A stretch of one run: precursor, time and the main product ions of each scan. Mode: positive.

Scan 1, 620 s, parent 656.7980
peak_mz: 117.095, 157.125, 175.136, 361.221, 389.252, 395.254, 409.269, 419.263, 424.272, 438.288, 447.293, 453.294, 477.304, 482.315, 505.336, 511.334, 535.343, 563.375, 593.387, 621.419, 622.421, 651.428
RA: 8687, 3477, 5742, 4460, 8193, 4663, 4084, 6270, 4521, 4045, 10000, 4666, 6855, 4622, 9146, 3582, 5591, 7344, 6641, 9004, 3462, 8062

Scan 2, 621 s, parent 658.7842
peak_mz: 117.095, 175.136, 361.221, 380.248, 389.252, 395.253, 409.269, 419.262, 424.273, 438.290, 447.294, 453.294, 477.304, 482.316, 505.334, 511.335, 535.344, 563.376, 593.386, 621.419, 651.429, 658.781
RA: 814, 438, 477, 473, 878, 584, 583, 666, 670, 538, 1005, 564, 532, 646, 799, 513, 529, 811, 579, 869, 763, 10000

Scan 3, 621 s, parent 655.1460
peak_mz: 117.095, 175.137, 313.202, 361.221, 389.252, 395.253, 409.269, 419.262, 424.273, 438.290, 447.293, 453.295, 477.303, 482.315, 505.335, 511.335, 535.345, 563.377, 593.387, 621.418, 651.429, 652.436
RA: 7607, 5522, 3418, 4092, 8057, 4126, 4878, 6411, 5171, 4080, 10000, 5376, 6006, 4038, 7886, 3721, 4807, 7100, 5830, 6807, 7139, 3594

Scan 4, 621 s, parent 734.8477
peak_mz: 87.049, 99.085, 115.079, 117.095, 133.089, 157.126, 175.136, 233.178, 389.251, 433.279, 438.289, 447.292, 454.288, 505.335, 563.377, 621.419, 653.410, 679.462, 711.451, 731.150, 731.489, 731.820
RA: 3005, 3530, 3667, 10000, 3188, 4053, 6836, 4258, 4316, 2573, 2688, 6191, 3147, 5044, 3354, 5693, 3298, 4631, 3179, 4407, 6670, 5146

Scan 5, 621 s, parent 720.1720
peak_mz: 99.085, 115.079, 117.096, 133.090, 157.125, 175.136, 233.177, 389.253, 417.267, 419.262, 446.286, 447.293, 490.313, 505.334, 563.378, 621.418, 679.459, 709.473, 716.475, 716.811, 717.148, 717.482
RA: 4661, 3328, 10000, 3704, 4285, 6934, 3577, 3054, 2927, 2734, 3047, 4883, 2651, 4026, 3340, 3284, 3335, 3076, 3198, 5620, 7607, 3713

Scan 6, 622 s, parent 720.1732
peak_mz: 99.085, 115.080, 117.095, 133.091, 157.126, 175.136, 233.179, 389.253, 432.275, 435.258, 447.294, 461.294, 490.315, 505.335, 563.377, 621.419, 679.461, 709.468, 716.479, 716.813, 717.151, 717.483
RA: 4165, 3718, 10000, 3645, 4192, 7002, 4363, 4119, 3513, 3101, 5571, 2947, 3323, 4993, 4661, 4500, 4634, 2952, 4060, 6270, 4705, 3171

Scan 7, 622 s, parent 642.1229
peak_mz: 117.095, 175.138, 375.235, 389.253, 402.261, 409.271, 431.280, 433.279, 438.291, 447.293, 460.304, 489.319, 491.318, 505.336, 549.362, 563.376, 607.404, 621.422, 638.674, 638.926, 639.102, 639.174
RA: 10000, 7495, 5757, 7959, 4746, 5063, 4846, 7524, 4221, 9443, 5210, 4236, 8667, 9580, 5483, 6938, 5752, 7344, 5498, 4575, 4277, 4167

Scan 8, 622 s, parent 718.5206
peak_mz: 99.085, 115.080, 117.095, 133.089, 157.125, 175.136, 233.177, 389.252, 403.252, 432.271, 447.293, 461.294, 490.313, 505.337, 548.357, 563.377, 621.418, 667.426, 679.459, 716.146, 716.477, 716.814
RA: 3843, 3777, 10000, 3999, 4062, 7900, 3987, 4456, 3462, 3215, 6006, 3970, 2988, 5063, 3081, 4692, 4133, 3760, 5562, 8159, 9951, 8081

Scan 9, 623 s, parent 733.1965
peak_mz: 117.095, 157.126, 175.136, 233.177, 389.252, 409.267, 425.263, 438.289, 447.295, 454.284, 505.335, 512.328, 541.347, 563.377, 621.420, 679.460, 707.148, 707.480, 711.449, 730.819, 731.153, 731.489
RA: 8564, 3416, 6030, 3523, 4355, 3503, 3250, 3728, 6187, 3918, 4951, 3687, 3411, 5225, 5020, 4922, 4170, 3479, 3372, 8535, 10000, 7817

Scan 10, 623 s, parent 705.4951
peak_mz: 87.049, 99.085, 115.080, 117.095, 157.126, 175.136, 233.178, 389.252, 419.262, 447.295, 477.305, 505.333, 535.347, 563.378, 593.386, 621.421, 651.431, 679.457, 681.438, 702.141, 702.471, 702.807
RA: 2759, 2954, 3040, 8003, 3440, 4724, 3918, 2588, 3467, 4011, 3083, 3557, 2861, 3174, 2678, 3105, 3840, 2600, 2610, 7173, 10000, 5449

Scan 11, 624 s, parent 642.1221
peak_mz: 117.096, 175.136, 331.211, 373.241, 375.238, 380.250, 389.252, 402.261, 409.267, 431.283, 433.278, 438.289, 447.294, 460.304, 467.313, 489.324, 491.321, 505.337, 549.361, 563.377, 607.405, 621.421
RA: 8193, 4839, 3281, 3687, 6021, 3186, 7974, 4614, 3755, 5435, 7744, 3713, 10000, 5439, 3357, 4448, 6479, 9375, 6528, 7485, 7012, 8276

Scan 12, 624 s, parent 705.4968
peak_mz: 87.049, 99.085, 115.080, 117.095, 157.126, 175.137, 233.178, 389.253, 419.264, 447.294, 449.274, 468.303, 477.305, 505.335, 563.376, 621.420, 651.434, 679.459, 681.441, 702.139, 702.473, 702.809
RA: 3569, 4534, 3606, 10000, 5005, 7690, 4167, 4336, 4028, 6221, 3860, 3579, 3611, 5557, 4600, 5234, 3796, 5337, 4365, 6836, 7700, 4470

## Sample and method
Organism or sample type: Mus musculus
Acquired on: impact
Preparation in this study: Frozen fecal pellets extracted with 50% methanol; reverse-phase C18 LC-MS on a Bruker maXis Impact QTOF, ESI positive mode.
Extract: 50% methanol
Treatment: uninfected control
Latitude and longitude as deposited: 32.84 N, 117.26 W
Material: feces
Time: day 90 post-infection
Method: LC-MS C18 positive ESI, maXis Impact
Infection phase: post
Health: healthy
Repository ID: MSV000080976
